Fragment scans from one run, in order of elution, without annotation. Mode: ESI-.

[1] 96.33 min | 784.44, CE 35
454.191 (999), 748.695 (116), 737.822 (42)

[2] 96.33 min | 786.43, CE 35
456.220 (999), 455.288 (355), 454.354 (323), 749.907 (170), 750.620 (128), 441.352 (67), 748.826 (54), 740.226 (38), 653.649 (36), 768.156 (31), 457.078 (30)

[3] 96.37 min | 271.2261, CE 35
253.184 (999), 227.175 (854), 225.245 (720), 211.210 (446), 234.825 (289), 175.214 (189), 157.118 (176), 209.178 (164), 255.195 (158), 168.071 (142), 149.090 (97), 183.167 (89), 173.029 (79), 139.013 (62)

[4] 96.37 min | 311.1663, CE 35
182.990 (999), 293.173 (191), 183.949 (185), 197.035 (123), 267.195 (88), 170.029 (72), 198.037 (67), 249.308 (66)

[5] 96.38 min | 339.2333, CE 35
321.250 (999), 183.034 (619), 271.327 (279), 295.114 (87), 183.955 (57), 196.893 (39), 169.970 (37)

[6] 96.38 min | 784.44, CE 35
454.260 (999), 748.455 (233), 738.316 (70)

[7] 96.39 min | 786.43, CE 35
456.203 (999), 454.154 (351), 455.365 (279), 750.724 (198), 748.574 (104), 749.755 (84), 496.164 (53), 769.207 (42), 711.761 (35), 441.512 (34), 768.440 (33), 732.143 (31)

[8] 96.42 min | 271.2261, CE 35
253.154 (999), 211.151 (211), 255.033 (192), 227.110 (180), 243.050 (116), 209.244 (93), 197.215 (71), 234.883 (44), 114.953 (42), 228.006 (36), 195.111 (34), 95.131 (33)

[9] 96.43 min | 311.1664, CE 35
182.965 (999), 293.186 (160), 184.071 (133), 267.218 (104), 197.053 (93), 170.045 (87), 198.110 (82), 249.298 (78), 225.100 (36)

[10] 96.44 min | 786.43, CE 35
456.223 (999), 454.201 (348), 455.340 (265), 748.708 (141), 750.642 (84), 768.292 (32)

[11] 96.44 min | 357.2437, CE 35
339.324 (999), 341.279 (218), 321.159 (56), 285.164 (43), 271.169 (39), 263.280 (37), 243.221 (30)

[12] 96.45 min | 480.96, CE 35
281.123 (999), 437.469 (908), 462.435 (508), 445.132 (382), 435.236 (370), 463.372 (338), 219.005 (334), 168.937 (262), 433.957 (230), 331.074 (166), 361.325 (147), 460.121 (143), 444.054 (140), 419.452 (139)

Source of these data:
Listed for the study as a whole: food metagenome, blank sample
Instrument: LTQ-FT (Thermo Fisher Scientific)
Run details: organism: food metagenome; food: Liquid milk
Title: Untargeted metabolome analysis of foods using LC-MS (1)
